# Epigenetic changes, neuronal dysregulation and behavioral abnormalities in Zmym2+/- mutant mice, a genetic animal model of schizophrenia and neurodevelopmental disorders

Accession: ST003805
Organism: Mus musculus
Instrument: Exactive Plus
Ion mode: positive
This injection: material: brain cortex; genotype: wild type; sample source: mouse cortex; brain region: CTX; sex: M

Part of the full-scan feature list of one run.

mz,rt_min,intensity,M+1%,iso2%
317.029,0.59,8.3e4,-,-
558.159,0.59,7.6e4,-,-
285.128,0.59,6.4e5,8,-
389.180,0.59,5.8e5,13,-
416.198,0.59,3.7e5,10,-
432.172,0.59,2.1e5,16,-
231.171,0.59,1.8e5,12,-
547.268,0.59,1.1e5,-,-
301.102,0.59,1.1e5,-,-
397.145,0.59,8.5e4,-,-
282.120,0.60,1.6e5,11,-
315.143,0.61,1.2e5,12,-
245.161,0.61,7.4e4,-,-
438.114,0.62,1.2e5,15,7
248.149,0.62,1.0e5,-,-
284.099,0.63,2.4e5,10,-
269.088,0.64,4.3e5,13,-
422.140,0.65,4.0e5,16,3
437.139,0.65,7.4e4,20,-
229.155,0.65,1.8e5,16,-
372.152,0.65,3.7e5,15,-
322.055,0.65,2.2e5,-,-
327.142,0.65,1.7e5,12,-
443.083,0.66,6.7e5,18,8
262.165,0.68,2.8e5,13,-
295.067,0.69,6.9e5,9,-
306.081,0.69,1.1e5,-,-
268.104,0.70,6.8e5,11,-
229.032,0.70,1.8e5,11,-
411.113,0.75,1.5e5,18,-
291.048,0.75,2.1e5,12,8
488.157,0.76,8.1e4,24,-
416.135,0.78,7.3e4,22,-
344.229,0.80,1.2e5,16,-
446.261,0.80,7.7e4,24,-
316.213,0.80,7.2e4,19,-
388.256,0.81,2.5e5,18,-
220.118,0.81,2.5e5,9,-
252.109,0.81,2.3e5,9,-
242.101,0.81,2.2e5,9,-
273.038,0.81,1.1e5,-,-
287.082,0.81,8.1e4,-,-
264.218,0.81,5.7e5,14,-
432.282,0.81,4.9e5,20,3
262.202,0.81,1.2e5,17,-
470.147,0.82,2.3e5,21,-
228.197,0.82,8.2e4,18,-
260.223,0.82,2.8e5,14,-
292.249,0.82,7.8e4,-,-
476.308,0.84,3.1e5,19,4
520.334,0.91,8.0e4,26,8
264.217,2.43,1.1e5,-,-
279.237,2.46,9.6e4,-,-
278.233,2.48,6.1e5,-,-
246.207,2.48,3.6e5,-,-
292.249,2.65,3.2e5,-,-
476.308,2.67,8.0e4,-,-
271.116,2.69,1.4e5,15,-
260.222,2.72,1.6e5,-,-
520.334,2.74,8.9e4,24,-
379.250,2.79,8.5e4,13,-
564.361,2.80,8.3e4,-,-
401.263,2.86,9.5e4,12,-
251.038,2.89,1.3e5,9,-
273.020,2.90,2.3e5,13,4
423.276,2.90,1.2e5,39,-
285.131,2.96,1.2e5,16,-
445.289,2.96,1.0e5,16,-
329.158,2.97,1.3e5,16,-
467.303,2.99,1.1e5,44,-
424.053,3.01,2.3e5,23,10
306.265,3.01,7.2e5,17,2
274.238,3.01,2.8e5,18,-
489.316,3.03,1.3e5,-,-
318.265,3.04,1.2e5,19,-
246.161,3.05,9.6e4,21,-
511.329,3.06,1.1e5,20,-
468.245,3.07,1.1e5,25,-
580.042,3.07,1.8e5,29,13
317.121,3.08,1.9e5,15,-
269.137,3.08,9.4e4,14,-
286.238,3.08,1.4e5,-,-
533.342,3.09,1.0e5,25,-
445.290,3.09,7.7e4,40,-
555.355,3.12,1.1e5,56,-
233.079,3.12,9.6e4,13,-
489.316,3.14,7.3e4,59,-
577.368,3.15,9.2e4,60,-
240.208,3.15,8.4e4,18,-
244.191,3.17,1.7e5,-,-
599.381,3.17,8.5e4,68,-
298.199,3.17,1.3e5,16,10
288.254,3.18,3.9e5,18,-
323.147,3.18,8.0e4,15,-
533.342,3.19,7.9e4,55,-
241.204,3.19,1.4e5,35,-
621.395,3.19,9.9e4,51,-
555.355,3.19,7.5e4,58,-
311.147,3.20,1.8e5,-,-
451.149,3.20,9.6e4,-,-
308.171,3.21,7.4e4,-,-
399.200,3.21,1.0e5,25,-
334.187,3.22,1.5e5,-,-
227.127,3.22,1.1e5,13,-
339.142,3.23,1.1e5,22,-
328.146,3.23,1.0e5,-,-
304.249,3.23,8.6e4,-,-
327.142,3.25,5.9e5,-,-
295.152,3.25,9.9e4,-,-
413.179,3.25,9.5e4,-,-
253.143,3.25,8.4e4,-,-
276.254,3.25,7.2e4,-,-
309.228,3.26,1.6e5,-,-
367.174,3.26,9.9e4,-,-
396.224,3.26,7.7e4,-,-
413.375,3.29,7.6e4,27,-
332.280,3.30,1.1e5,-,-
401.179,3.30,2.8e5,-,-
336.202,3.30,2.2e5,16,-
318.265,3.31,5.4e5,18,-
487.050,3.31,1.1e5,-,-
482.095,3.31,9.2e4,22,-
322.187,3.31,8.7e4,-,-
254.173,3.32,2.2e5,13,-
299.148,3.32,9.6e4,-,-
222.147,3.32,7.5e4,-,-
410.239,3.32,1.0e5,-,-
415.195,3.33,1.6e5,-,-
268.020,3.34,1.0e5,13,-
475.216,3.34,1.4e5,-,-
489.232,3.34,7.4e4,-,-
291.244,3.34,7.2e4,-,-
369.189,3.35,1.5e5,-,-
254.223,3.36,2.7e5,17,-
341.158,3.36,1.6e5,-,-
236.168,3.36,8.7e4,-,-
351.179,3.36,7.6e4,-,-
376.234,3.37,7.2e4,-,-
466.230,3.38,1.2e5,-,-
325.163,3.38,1.1e5,-,-
343.174,3.38,1.0e5,-,-
684.346,3.38,1.2e5,37,-
237.149,3.39,1.5e5,-,-
297.169,3.39,7.7e4,-,-
377.182,3.39,3.4e5,19,-
318.192,3.39,1.7e5,-,-
464.287,3.39,7.3e4,28,-
381.189,3.40,7.8e4,-,-
302.270,3.40,5.0e5,20,-
459.221,3.40,1.4e5,21,-
249.197,3.41,1.4e5,17,-
504.042,3.41,1.2e5,-,-
313.163,3.41,1.3e5,-,-
327.179,3.41,9.4e4,-,-
309.168,3.42,1.0e5,16,-
392.229,3.42,1.2e5,16,-
383.205,3.42,8.2e4,-,-
508.313,3.42,8.0e4,-,-
397.184,3.42,7.5e4,23,-
290.270,3.43,8.9e4,-,-
225.110,3.44,1.8e5,12,-
385.184,3.46,2.1e5,-,-
399.179,3.46,1.9e5,24,-
365.046,3.46,1.0e5,20,-
290.986,3.47,1.0e5,-,-
346.223,3.48,7.4e4,-,-
656.073,3.49,1.3e5,33,18
293.174,3.49,7.9e4,-,-
337.200,3.49,7.7e4,-,-
268.189,3.50,3.5e5,16,-
236.163,3.50,1.4e5,14,-
261.110,3.51,2.9e5,16,-
500.085,3.51,2.6e5,27,-
552.267,3.51,1.5e5,29,-
366.107,3.51,9.1e4,-,-
505.040,3.52,1.8e5,-,-
384.296,3.52,1.5e5,21,-
239.127,3.52,7.9e4,-,-
251.128,3.53,6.4e5,16,-
273.110,3.53,3.5e5,16,-
367.270,3.53,8.0e4,-,-
268.239,3.54,3.2e5,14,-
356.280,3.54,1.3e5,20,-
223.170,3.54,1.2e5,-,-
238.178,3.54,1.1e5,-,-
441.211,3.54,9.8e4,-,-
463.218,3.54,9.7e4,21,-
316.285,3.55,2.9e5,19,-
436.255,3.55,1.4e5,-,-
235.134,3.55,1.6e5,-,-
283.154,3.55,7.2e4,-,-
343.210,3.56,9.0e4,-,-
289.142,3.56,8.2e4,-,-
836.546,3.57,8.7e4,-,-
368.265,3.57,7.7e4,-,-
347.223,3.57,6.2e5,24,-
227.212,3.57,1.3e5,14,-
280.189,3.57,9.5e4,-,-
369.204,3.57,9.0e4,33,-
304.285,3.58,1.0e5,25,-
